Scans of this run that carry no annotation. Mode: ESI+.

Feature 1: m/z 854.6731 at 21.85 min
strong (>30%): 796.6770
medium (5-30%): 185.1019 464.2450 494.3627 520.3860 773.0153 794.6318 795.7569 837.2263
weak (<5%): 184.0737 396.2566 627.5305 769.6871 818.6375

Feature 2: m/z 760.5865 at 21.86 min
strong (>30%): 184.0592 635.5880 636.5857 702.5374
medium (5-30%): 185.0458 613.5846 614.5792
weak (<5%): 742.8050

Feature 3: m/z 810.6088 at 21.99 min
strong (>30%): 184.0734
medium (5-30%): 146.9819 361.2740 605.5509 627.5320 751.5244 810.6009
weak (<5%): 392.2925

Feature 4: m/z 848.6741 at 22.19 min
strong (>30%): 184.0904 790.6819
medium (5-30%): 415.2898 789.6099 810.7866 811.7252
weak (<5%): 665.6709 788.6412

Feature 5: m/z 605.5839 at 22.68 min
strong (>30%): 299.2318 346.3287 570.5341 588.5798
medium (5-30%): 587.9526
weak (<5%): 300.2581 345.2791 569.6226

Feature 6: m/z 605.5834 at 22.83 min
strong (>30%): 299.2481 346.3337 570.5780 588.5753
medium (5-30%): 264.2521 265.2999 587.6964
weak (<5%): 300.3289

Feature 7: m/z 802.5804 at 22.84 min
strong (>30%): 184.0732
medium (5-30%): 120.9661 164.0084 185.0769 491.2531 661.5539 759.5305
weak (<5%): 124.9997 186.0777 307.2997

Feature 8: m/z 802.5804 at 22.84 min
strong (>30%): 184.0036 759.5362
medium (5-30%): 185.0144 414.2289 661.5414 679.5355
weak (<5%): 509.2289 783.7614

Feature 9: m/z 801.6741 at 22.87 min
strong (>30%): 184.0810
medium (5-30%): 185.0533 186.0632 782.6686 783.7200

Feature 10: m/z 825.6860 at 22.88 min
strong (>30%): 184.0309
medium (5-30%): 765.5276 766.5412 807.6741

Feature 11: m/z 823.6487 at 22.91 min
strong (>30%): 184.0733 640.5920 764.5842
medium (5-30%): 146.9817 185.0771 638.5823 639.5891 763.5808 823.6564

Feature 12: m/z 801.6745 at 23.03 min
strong (>30%): 184.0301
medium (5-30%): 185.0211 186.0586 782.6321 783.6614

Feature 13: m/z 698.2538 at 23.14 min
strong (>30%): 149.0450 221.0846 225.0430 239.0952 281.0511 295.1034 299.0617
medium (5-30%): 147.0657 167.0556 207.0324 355.0699 369.1221
weak (<5%): 209.0117 313.1136

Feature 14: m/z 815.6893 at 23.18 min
strong (>30%): 184.0395
medium (5-30%): 185.0452 186.0268 797.7039

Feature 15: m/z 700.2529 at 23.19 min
strong (>30%): 149.0448 221.0844 225.0429 239.0950 281.0507 299.0610
medium (5-30%): 207.0316 222.0853 223.0810 226.0432 227.0393 283.0479 295.1032 301.0591

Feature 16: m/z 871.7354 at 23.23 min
strong (>30%): 268.1945 787.7262 813.5851
medium (5-30%): 250.2176 269.1794 524.4993 686.7164 688.5883 689.6878 786.7968 800.7256 812.6669 839.7164 854.0786

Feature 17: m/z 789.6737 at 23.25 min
strong (>30%): 184.0120
medium (5-30%): 185.0186 186.0189 770.6561 771.6757

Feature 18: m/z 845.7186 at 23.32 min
strong (>30%): 184.0733
medium (5-30%): 95.8710 104.1065 115.1147 225.8462 268.1310 274.9401 308.0210 314.1622 364.6643 365.0535 536.4540 707.6066 713.9018

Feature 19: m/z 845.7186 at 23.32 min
strong (>30%): 184.1104 268.1728 661.9617 761.6891 787.7349 816.1701 827.6630 836.2796 837.2253
medium (5-30%): 531.1375 656.5968 683.7050 821.7288 828.3066

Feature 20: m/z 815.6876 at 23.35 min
strong (>30%): 184.0629 797.7361
medium (5-30%): 185.0301 186.0537

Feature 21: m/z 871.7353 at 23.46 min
strong (>30%): 688.5437 787.7870 812.7413 813.6240
medium (5-30%): 184.0860 268.2348 686.7526 786.5330 835.6901 836.6548 841.8398 844.3125 853.8277 854.6666

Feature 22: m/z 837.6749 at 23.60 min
strong (>30%): 654.6133 778.6064
medium (5-30%): 146.9820 653.6035 837.6793
weak (<5%): 632.6340 652.5981 777.5967

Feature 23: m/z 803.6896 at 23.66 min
strong (>30%): 184.0842
medium (5-30%): 185.0540 186.0390 784.6957 785.7452

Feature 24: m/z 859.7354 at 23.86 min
strong (>30%): 184.1213 474.3655 475.3887 829.6372 841.7794 859.7345
medium (5-30%): 385.2989 386.3655 603.5123 621.2469 676.6231 799.8207 800.6984 801.6833

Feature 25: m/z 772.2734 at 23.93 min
strong (>30%): 149.0450 221.0846 225.0431 239.0952 281.0512 299.0618
medium (5-30%): 147.0657 167.0556 184.0734 207.0324 295.1035 355.0701 369.1219
weak (<5%): 209.0118

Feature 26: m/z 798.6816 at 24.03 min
strong (>30%): 780.6383
medium (5-30%): 618.5916 636.5924 739.5574

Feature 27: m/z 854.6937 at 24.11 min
strong (>30%): 184.0438
medium (5-30%): 185.0424 794.6500 795.6113

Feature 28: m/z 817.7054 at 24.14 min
strong (>30%): 184.0707 693.6538
medium (5-30%): 185.0833 186.0718 671.6906 799.7606
weak (<5%): 759.6515

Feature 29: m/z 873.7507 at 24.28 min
strong (>30%): 268.2198 789.6575 815.0887 815.6952 855.8550
medium (5-30%): 250.1038 564.3586 589.3810 692.0698 797.7901 838.3431 845.2400 856.8647 864.6348

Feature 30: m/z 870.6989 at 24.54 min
strong (>30%): 184.0638 794.7160 812.7441
medium (5-30%): 632.6707 650.6802 810.7017 811.8015 870.6977
weak (<5%): 525.4833 745.7350 746.7763

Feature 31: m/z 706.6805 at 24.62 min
strong (>30%): 580.3254 630.6622 648.5101
medium (5-30%): 337.1929 409.1799 454.1991 523.4993 579.4315 671.2911 688.7045 689.6363
weak (<5%): 411.4023 661.3695

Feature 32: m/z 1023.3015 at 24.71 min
strong (>30%): 922.7499 938.8876 949.6485 963.7163 979.6291 1004.7212 1005.6937
medium (5-30%): 371.4052 869.8367 941.8350 946.6958 962.9642 965.5046 1006.3041

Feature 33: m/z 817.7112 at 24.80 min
strong (>30%): 184.0121
medium (5-30%): 185.0045 799.6733
weak (<5%): 186.0306 693.6756

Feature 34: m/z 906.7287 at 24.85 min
strong (>30%): 183.9923 906.7225
medium (5-30%): 597.5499 620.5538 723.6282 824.6335 838.6554 846.6496 847.6378 848.7337 889.6321
weak (<5%): 595.4930 821.7354 871.7472

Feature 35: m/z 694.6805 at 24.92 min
strong (>30%): 618.7421 636.5166 676.7292 694.6887
medium (5-30%): 309.3106 311.2352 377.7599 397.3684 658.7460 677.7732
weak (<5%): 395.4256 407.2560 611.6344 659.5771

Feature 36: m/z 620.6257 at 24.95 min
strong (>30%): 264.2345 265.2230 601.5973 602.5701
medium (5-30%): 250.2175 251.2289 266.2224 282.2072 283.2249 589.6134 590.6187
weak (<5%): 252.2170 354.3500 355.3493

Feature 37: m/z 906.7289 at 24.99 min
strong (>30%): 184.0342 846.6824 847.7015
medium (5-30%): 595.4928 597.5240 723.7040 824.7673 838.6628 845.6786 871.8696 889.7151
weak (<5%): 599.6521 722.9897 888.7302

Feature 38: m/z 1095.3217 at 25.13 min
strong (>30%): 785.5934 786.5718 813.6117 814.6153 1035.6388
medium (5-30%): 402.2990 430.3041 1010.0046 1013.0494 1013.8508 1036.7576 1037.6338 1077.1836 1078.0554

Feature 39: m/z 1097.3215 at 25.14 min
strong (>30%): 814.6331 1012.6798 1015.9139 1036.9620 1037.9424 1038.8500 1079.9733
medium (5-30%): 677.3179 815.6772 947.5263 1010.0366 1029.8510 1078.8170 1081.1198

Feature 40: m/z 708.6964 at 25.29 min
strong (>30%): 632.6570 650.7302
medium (5-30%): 411.4172 652.4588 690.8818

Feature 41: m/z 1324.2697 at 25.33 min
strong (>30%): 672.5804 673.6125 674.6042

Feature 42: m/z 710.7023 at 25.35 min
strong (>30%): 411.3351 437.3409 439.3486 465.4338 549.5057 577.5154
medium (5-30%): 467.5016 493.4731 521.5407 652.6640 693.7519
weak (<5%): 343.2847 495.4929 692.9187

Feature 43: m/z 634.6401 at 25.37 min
strong (>30%): 264.2689 265.2722
medium (5-30%): 252.2689 253.2720 266.2750 282.2792 283.2827 284.2852 368.3891 616.6377 634.6490

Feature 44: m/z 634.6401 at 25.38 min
strong (>30%): 265.2130 616.5850
medium (5-30%): 264.1992 266.2253 604.5844
weak (<5%): 283.2227

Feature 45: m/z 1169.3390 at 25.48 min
strong (>30%): 835.6773 938.2435 1085.4479 1099.1096 1110.8583 1112.2048 1151.8766 1152.9076
medium (5-30%): 890.8375 910.0114 939.8251 940.6024 1054.4773 1083.8535

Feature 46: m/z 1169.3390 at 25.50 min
strong (>30%): 751.4911 752.6057 1087.8916 1109.2157 1111.7947 1123.2399 1131.9110 1151.6036
medium (5-30%): 472.0558 836.0267 937.7141 1084.7072 1097.4609 1152.3093

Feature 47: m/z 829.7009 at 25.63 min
strong (>30%): 184.0733
medium (5-30%): 549.3918 601.5195 623.5002
weak (<5%): 124.9999 161.1324 229.1201 525.3958 527.4110 547.3757

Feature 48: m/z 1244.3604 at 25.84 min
strong (>30%): 1227.2241 1228.6241
medium (5-30%): 499.5735 728.0125 861.8448 896.8881 960.8671 1061.2930 1063.3702 1150.0316 1159.7939 1161.0122 1188.2710 1210.2811

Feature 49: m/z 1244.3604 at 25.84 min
strong (>30%): 1181.7240 1225.9363 1227.1311
medium (5-30%): 800.7805 896.8505 993.5396 1052.4344 1071.7643 1126.8065 1147.7227 1150.0938 1159.6113 1186.1321 1242.7742

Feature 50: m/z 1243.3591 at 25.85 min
strong (>30%): 1225.0269 1225.9229
medium (5-30%): 371.2334 835.7830 880.7203 895.8573 922.6553 1073.8469 1089.3749 1126.1328 1158.6031 1169.2737 1183.6396 1212.1136

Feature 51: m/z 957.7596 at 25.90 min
strong (>30%): 872.7738 897.8029
medium (5-30%): 871.5773 875.7115 896.5198 898.7717 899.7827 910.8063 911.8482 921.8955 925.8848 938.8874 939.9827 940.8145

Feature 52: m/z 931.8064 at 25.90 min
strong (>30%): 846.6631 871.6780 873.6852 912.6671 913.6677
medium (5-30%): 146.9822 165.0654 181.8274 431.2749 616.0609 647.4676 707.4918 718.8737 899.7415

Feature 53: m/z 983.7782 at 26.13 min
strong (>30%): 898.6542 923.7562
medium (5-30%): 699.7002 701.6843 925.8304 951.8220
weak (<5%): 705.2999 795.6679 821.8192 924.5943 966.0061 966.9006

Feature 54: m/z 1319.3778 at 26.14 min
strong (>30%): 809.2333 889.4968 923.5141 949.7845 1108.3932 1199.8638 1230.2721 1251.1321 1258.7054 1262.3323 1303.0283
medium (5-30%): 1079.0188 1263.0337 1293.1501

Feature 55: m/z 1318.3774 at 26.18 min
strong (>30%): 851.4777 1066.5415 1076.4084 1077.0392 1126.2957 1138.3773 1202.2875 1220.5627 1230.0493 1264.6505 1271.6282 1274.4839 1286.7286 1301.1334

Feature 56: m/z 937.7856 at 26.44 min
strong (>30%): 624.6237 633.5421 645.5156 657.4707 658.5601 659.5109 877.8050 919.8094 920.7610
medium (5-30%): 621.5664 622.5649 646.5353 852.7246 878.9171

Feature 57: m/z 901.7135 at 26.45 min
strong (>30%): 619.6243 620.5686 621.5237 622.5161
medium (5-30%): 598.5529 600.5586 618.6736 623.4832
weak (<5%): 597.5590 599.5782

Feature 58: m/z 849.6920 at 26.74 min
strong (>30%): 569.4626 849.6998
medium (5-30%): 621.4728
weak (<5%): 547.4601 567.4660 570.4375 595.4653 599.4824 622.4518 623.4796

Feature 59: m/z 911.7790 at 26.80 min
strong (>30%): 225.9734 274.1599 279.2978 291.8631 339.0002 435.7552 534.6809 582.0350 651.5889

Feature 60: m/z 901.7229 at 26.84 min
strong (>30%): 621.5424
medium (5-30%): 599.5728 619.5841 622.5462 623.5531

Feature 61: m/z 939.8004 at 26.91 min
strong (>30%): 609.6002 610.5098 624.7158 635.6527 647.6487 657.5530 658.5643 659.5330 660.6534 661.6089 671.6577 879.7194 881.8638 921.8940

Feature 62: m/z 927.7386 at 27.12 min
strong (>30%): 927.7466
medium (5-30%): 597.4598 623.4769 645.4705 647.4922 648.4670 671.4766
weak (<5%): 598.4618 601.6088 621.4573 624.4874 625.5526 646.5148 672.4843

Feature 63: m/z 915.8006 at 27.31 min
strong (>30%): 585.6403 611.5594 623.5577 633.6038 635.5663 645.5786 659.5760 898.8515
medium (5-30%): 612.5389 617.5504 634.5677 673.6250 855.8594 897.9738

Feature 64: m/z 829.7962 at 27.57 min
strong (>30%): 523.4720 570.5466
medium (5-30%): 95.0852 225.2212 272.2966
weak (<5%): 109.1011

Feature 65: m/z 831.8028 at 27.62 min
strong (>30%): 524.4750 525.4785 571.5509 572.5536
medium (5-30%): 225.2217 523.4725 570.5464
weak (<5%): 95.0852 109.1011 226.2247 273.2999

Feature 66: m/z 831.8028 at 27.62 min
strong (>30%): 524.4784 525.4653 571.5580 572.5170
medium (5-30%): 523.5115 570.6142 814.8466
weak (<5%): 549.4930 575.4640

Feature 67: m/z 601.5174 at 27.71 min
strong (>30%): 263.1695 265.1794 319.2107 339.2463 527.4390 545.4583 601.5105
medium (5-30%): 149.0639 163.0746 245.1735 247.1656 321.2427 337.1940 509.5087

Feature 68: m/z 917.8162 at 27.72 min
strong (>30%): 613.6232 635.5436 647.3914 661.6536 899.9570 900.7657
medium (5-30%): 614.6817 617.5438 623.5151 637.6335 653.4919 660.4162 887.1976 901.4229

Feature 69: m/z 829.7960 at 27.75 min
strong (>30%): 523.4720 570.5464
medium (5-30%): 95.0852 225.2214 272.2964
weak (<5%): 109.1010

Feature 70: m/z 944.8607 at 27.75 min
strong (>30%): 944.8702
medium (5-30%): 601.6185 602.6027 614.6563 615.7538 633.8019 639.5744 640.7286 661.6608 673.5972 675.7165 926.4644 927.0655 927.9055

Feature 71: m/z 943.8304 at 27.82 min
strong (>30%): 943.8250
medium (5-30%): 613.5397 639.6350 640.5885 660.9259 661.6581 662.5959 673.4589 687.6170 925.2093 926.0046 926.8866
weak (<5%): 614.9586 674.6619

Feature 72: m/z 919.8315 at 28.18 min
strong (>30%): 901.9766
medium (5-30%): 551.3140 577.3237 603.5981 613.6714 615.5446 622.6828 635.7512 636.5394 637.8035 638.7313 649.6495 798.8689 822.1796

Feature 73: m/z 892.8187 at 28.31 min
strong (>30%): 591.5753 592.5582 593.5193 604.5400 605.5306
medium (5-30%): 578.5037 579.5112 590.5806 594.5333 595.5201 603.5591 618.5684 619.5501 875.8144

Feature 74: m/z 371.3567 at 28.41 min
strong (>30%): 161.1271 162.1289 204.2097 216.1814 234.2298 243.2574 244.2398 245.2369 258.2715 259.2593 260.2843 261.2881 274.2968 288.3105

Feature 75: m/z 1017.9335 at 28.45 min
strong (>30%): 369.3605 649.6411
medium (5-30%): 493.4719 565.5217 647.6559
weak (<5%): 729.6600 737.7303

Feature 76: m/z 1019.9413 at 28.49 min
strong (>30%): 369.3934 370.3663 371.3636 649.6541 650.6604 651.6323
medium (5-30%): 494.5782 566.5609 567.5840 647.6275 648.6093
weak (<5%): 368.6704 495.5053 731.7374

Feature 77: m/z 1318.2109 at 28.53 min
strong (>30%): 1300.2948 1301.2618
medium (5-30%): 638.8567 879.9834 945.1100 1062.6462 1163.7209 1194.2159 1214.0640 1227.4897 1259.6449 1260.4104 1282.2384 1299.2219

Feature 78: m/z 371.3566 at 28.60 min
strong (>30%): 136.0350 161.0517 162.1262 234.1652 235.1716 244.1774 245.1525 258.2854 259.2370 260.2638 261.2212 275.2691 288.2399 289.2514

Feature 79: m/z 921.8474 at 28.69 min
strong (>30%): 597.5712 622.6297 624.6555 625.5941 637.5771 639.5545 641.6450 665.6997 666.5782 904.9134
medium (5-30%): 621.5677 623.6165 664.6061 903.8635

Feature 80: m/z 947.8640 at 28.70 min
strong (>30%): 579.4821 605.6134 623.6495 624.6348 643.7792 647.7074 649.6884 650.7062 655.5891 665.5971 666.6021 667.6151 929.8679 930.9495

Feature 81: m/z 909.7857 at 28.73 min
strong (>30%): 625.5129 909.7762
medium (5-30%): 626.5266 627.5024 628.4985 629.5037
weak (<5%): 597.4388 603.4789 605.5016 607.5594 630.5958 653.5215

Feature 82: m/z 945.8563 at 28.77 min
strong (>30%): 575.5940 602.6588 604.6141 645.6422 646.7332 647.6074 648.6644 663.6837 672.7338 885.8191 910.8961 928.9847
medium (5-30%): 623.5040 860.8107

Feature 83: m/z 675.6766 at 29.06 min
strong (>30%): 305.2260 306.2368 307.2301
medium (5-30%): 369.4267 370.4123
weak (<5%): 371.4121

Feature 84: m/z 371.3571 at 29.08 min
strong (>30%): 162.0991 176.1281 204.1653 216.1526 234.1781 244.2008 245.1879 258.2095 259.2627 260.2240 261.2291 274.2353 288.2746 289.2482

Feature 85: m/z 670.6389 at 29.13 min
strong (>30%): 303.2335 369.2078 370.3849 371.3520
medium (5-30%): 192.0042 283.2752 301.2939 403.3326 555.5937 572.5163 610.3265 612.2500 652.7687 653.5242

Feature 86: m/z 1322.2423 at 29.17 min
strong (>30%): 585.5665 635.3730 872.2463 913.2430 1069.8268 1071.1305 1166.2629 1177.3943 1189.8854 1237.0962 1264.3834 1279.8291 1293.8173 1304.2401

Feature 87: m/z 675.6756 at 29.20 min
strong (>30%): 305.2173 306.2271 307.2166
weak (<5%): 369.3819 370.4352

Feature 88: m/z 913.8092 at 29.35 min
strong (>30%): 628.5676 913.7986
medium (5-30%): 600.5530 601.6136 606.6262 627.5889 629.5677 630.5477 631.5660 656.5897 657.6118
weak (<5%): 599.5632 607.5815 655.5660

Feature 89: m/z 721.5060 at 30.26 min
strong (>30%): 352.1873 353.2279 595.4502 597.5367 635.1453 636.3985 638.9410 640.0405 661.2502 663.4214 702.7839 703.7072 704.6899
medium (5-30%): 653.3665

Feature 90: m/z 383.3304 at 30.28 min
strong (>30%): 301.1649 365.2744
medium (5-30%): 157.0760 163.1578 213.1716 243.2057 247.2425 253.1409 257.2418 295.2250 323.1682 325.1805 327.1413 366.3465

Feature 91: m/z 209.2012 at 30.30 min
strong (>30%): 149.0035 167.0497 191.0907
medium (5-30%): 139.1015
weak (<5%): 149.8529 166.1933

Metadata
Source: Homo sapiens
Acquired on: LTQ Velos ETD
Sample: clinical group: undiagnosed disease network participant (proband or relative); method: LC-MS/MS lipidomics positive mode; material: blood plasma
Project: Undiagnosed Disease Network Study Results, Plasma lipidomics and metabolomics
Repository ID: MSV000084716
